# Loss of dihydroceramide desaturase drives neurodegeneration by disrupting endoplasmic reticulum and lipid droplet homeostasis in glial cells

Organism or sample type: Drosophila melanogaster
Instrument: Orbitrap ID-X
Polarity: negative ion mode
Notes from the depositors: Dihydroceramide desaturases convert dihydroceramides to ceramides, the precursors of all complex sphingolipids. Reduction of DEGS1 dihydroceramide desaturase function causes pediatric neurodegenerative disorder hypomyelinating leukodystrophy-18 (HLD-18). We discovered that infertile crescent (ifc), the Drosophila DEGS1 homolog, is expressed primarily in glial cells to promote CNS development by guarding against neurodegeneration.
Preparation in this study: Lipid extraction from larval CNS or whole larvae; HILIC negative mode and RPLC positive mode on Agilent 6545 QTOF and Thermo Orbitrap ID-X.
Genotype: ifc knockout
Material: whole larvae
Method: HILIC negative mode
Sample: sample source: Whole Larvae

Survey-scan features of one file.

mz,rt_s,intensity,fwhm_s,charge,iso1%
85.030,432,4.3e4,4,-,-
549.064,432,3.0e4,3,1,15
763.191,432,2.8e4,4,1,30
143.035,432,2.1e4,37,-,-
260.026,433,1.7e5,7,1,26
96.970,433,1.6e5,9,-,-
129.019,433,1.5e5,4,1,6
445.053,433,7.5e4,5,1,10
112.052,433,6.2e4,3,-,-
111.009,433,4.5e4,3,1,7
199.002,433,3.1e4,8,-,-
258.039,433,2.6e4,15,1,7
174.957,433,1.5e4,22,-,-
130.087,433,8.5e4,8,-,-
97.041,433,4.2e4,7,-,-
91.030,433,3.6e4,3,-,-
101.024,433,3.1e4,4,-,-
114.056,434,1.2e5,2,-,-
259.015,434,1.6e4,6,-,-
133.014,434,1.4e5,7,-,-
601.141,434,2.6e4,3,-,-
129.019,435,1.6e5,5,-,-
519.054,435,3.3e4,3,-,-
763.192,435,2.2e4,4,1,29
274.141,435,1.9e4,8,1,21
116.929,436,2.1e4,5,-,-
112.052,436,6.2e4,4,-,-
101.024,436,3.9e4,14,-,-
74.025,437,4.0e4,6,-,-
96.960,437,3.3e4,6,-,-
83.025,438,4.8e4,5,-,-
91.030,438,3.3e4,4,-,-
97.041,438,3.1e4,4,-,-
445.053,438,3.0e4,2,-,-
116.929,438,2.2e4,14,-,-
763.194,438,2.0e4,3,-,-
157.052,438,1.9e4,4,-,-
319.043,438,1.7e4,10,-,-
260.125,438,1.4e5,8,-,-
565.048,438,5.8e4,4,1,20
221.060,438,3.5e4,8,1,11
76.970,438,3.4e4,6,-,-
162.049,438,2.5e4,18,-,-
526.120,438,1.6e4,4,1,16
179.056,440,8.6e4,14,1,6
261.129,440,1.3e4,8,-,-
112.052,440,6.0e4,3,-,-
770.253,440,2.0e4,6,1,42
178.051,441,1.2e5,3,-,-
130.087,441,7.4e4,6,-,-
565.046,441,4.6e4,8,-,-
116.072,441,3.6e4,2,-,-
93.001,441,2.7e4,4,-,-
383.119,441,2.3e4,8,1,19
425.130,441,2.1e4,6,1,24
98.025,441,3.5e4,3,1,8
118.051,441,2.5e4,6,-,-
770.260,441,2.0e4,7,1,43
563.183,441,1.8e4,8,1,35
288.070,441,1.4e4,7,-,-
141.021,442,2.9e4,3,-,-
157.052,442,2.2e4,4,-,-
99.020,442,7.6e4,22,-,-
112.052,442,5.6e4,5,-,-
76.970,442,3.1e4,3,-,-
147.030,442,1.5e4,4,-,-
96.970,443,6.7e4,5,-,-
98.025,443,3.6e4,6,-,-
114.056,443,1.1e5,2,-,-
89.025,443,7.2e4,4,-,-
178.051,445,1.2e5,5,-,-
184.002,445,4.3e4,7,-,-
97.041,445,3.6e4,6,-,-
157.052,445,1.7e4,3,-,-
141.021,445,2.9e4,8,-,-
93.010,446,1.9e5,4,-,-
271.105,446,2.1e4,7,-,-
93.001,446,2.9e4,9,-,-
235.076,446,1.5e4,7,-,-
178.051,448,1.2e5,4,-,-
217.119,448,1.0e5,4,-,-
96.970,448,1.2e5,4,-,-
112.052,448,5.6e4,3,1,6
203.020,449,5.8e4,2,-,-
231.135,449,1.2e4,9,-,-
123.902,450,2.2e4,7,-,-
145.062,451,1.2e4,6,-,-
98.025,452,3.8e4,9,-,-
259.031,452,2.6e4,3,-,-
160.962,452,1.7e4,7,-,-
91.022,453,1.7e5,59,-,-
199.002,453,1.5e5,6,-,-
203.020,453,8.9e4,7,-,-
74.025,453,5.4e4,14,-,-
116.072,453,4.0e4,12,-,-
91.030,453,3.9e4,30,-,-
118.051,453,3.8e4,27,-,-
223.001,453,1.5e4,3,-,-
74.991,453,1.5e4,3,-,-
98.956,453,1.4e4,10,-,-
99.020,454,9.4e4,7,-,-
83.025,454,6.4e4,21,-,-
955.745,454,5.9e4,6,-,-
76.970,454,5.6e4,17,-,-
98.025,454,5.3e4,11,-,-
421.075,454,2.7e4,5,-,-
107.050,454,1.6e4,3,-,-
173.489,454,1.1e5,5,-,-
356.989,454,8.3e4,8,-,-
168.991,454,2.7e4,6,-,-
115.059,454,1.9e4,6,-,-
112.052,454,1.1e5,9,-,-
93.001,454,5.1e4,5,-,-
504.166,454,4.7e4,4,-,-
779.084,454,4.4e4,4,-,-
97.041,454,4.3e4,13,-,-
113.036,454,3.5e4,14,-,-
141.021,454,3.3e4,10,-,-
876.013,454,2.3e4,3,-,-
116.025,454,1.9e4,26,-,-
202.499,454,1.5e4,3,-,-
202.087,455,1.4e5,4,-,-
202.064,455,9.9e4,4,-,-
202.060,455,8.3e4,3,-,-
780.092,455,6.7e4,4,-,-
201.071,455,5.8e4,3,-,-
763.192,455,5.5e4,4,-,-
119.025,455,5.0e4,31,-,-
135.045,455,4.4e4,38,-,-
425.081,455,3.9e4,4,-,-
90.010,455,3.8e4,29,-,-
138.980,455,2.9e4,3,-,-
157.052,455,2.8e4,9,-,-
164.072,455,2.8e4,23,-,-
95.980,455,2.7e4,16,-,-
166.054,455,2.6e4,4,-,-
201.657,455,2.3e4,3,-,-
100.986,455,2.2e4,51,-,-
124.040,455,2.1e4,6,-,-
136.051,455,1.9e4,5,-,-
125.900,455,1.8e4,7,-,-
201.069,455,1.7e4,4,-,-
136.943,455,1.6e4,2,-,-
202.088,455,1.3e5,3,-,-
130.087,455,1.1e5,36,-,-
173.488,455,1.0e5,4,-,-
202.057,455,1.0e5,3,-,-
956.017,455,7.0e4,3,-,-
955.835,455,5.3e4,4,-,-
955.926,455,4.9e4,3,-,-
101.024,455,4.0e4,6,-,-
201.658,455,1.8e4,3,-,-
115.076,455,1.7e4,6,-,-
178.051,456,1.9e5,18,-,-
114.056,456,1.7e5,9,-,-
255.233,456,1.6e5,86,1,24
281.249,456,3.8e4,10,-,-
112.986,456,3.6e4,58,-,-
103.040,456,3.3e4,7,-,-
82.030,456,3.2e4,20,-,-
88.988,456,2.8e4,12,-,-
87.009,456,2.3e4,66,-,-
245.093,456,2.3e4,2,-,-
241.012,456,2.0e4,5,-,-
107.025,456,1.9e4,8,-,-
199.171,456,1.9e4,7,-,-
402.995,456,1.8e4,3,-,-
781.103,456,1.2e5,4,-,-
283.264,456,1.1e5,50,-,-
602.149,456,9.4e4,1,-,-
764.203,456,5.8e4,4,1,55
147.030,456,4.6e4,2,-,-
358.009,456,4.4e4,2,-,-
542.046,456,3.8e4,4,-,-
317.146,456,2.9e4,9,-,-
925.244,456,2.6e4,3,-,-
145.062,456,2.4e4,3,-,-
114.936,456,1.9e4,3,-,-
132.020,456,1.7e4,38,-,-
230.126,456,1.5e4,2,-,-
303.233,456,1.2e4,3,-,-
665.214,457,8.0e4,8,-,-
955.650,457,4.1e4,4,-,-
543.056,457,3.6e4,5,-,-
956.106,457,3.4e4,4,-,-
123.902,457,3.2e4,10,-,-
116.035,457,2.3e4,12,-,-
119.050,457,2.1e4,8,-,-
253.218,457,2.0e4,3,-,-
782.113,457,1.4e5,4,1,25
179.054,457,2.1e4,8,-,-
263.041,457,2.1e4,6,-,-
261.030,458,4.9e4,8,-,-
163.040,458,2.8e4,7,-,-
130.014,458,4.0e4,7,-,-
92.025,458,1.7e4,9,-,-
134.061,458,1.6e4,69,-,-
99.020,458,6.9e4,5,-,-
782.115,459,1.0e5,4,1,24
781.106,459,3.3e4,3,-,-
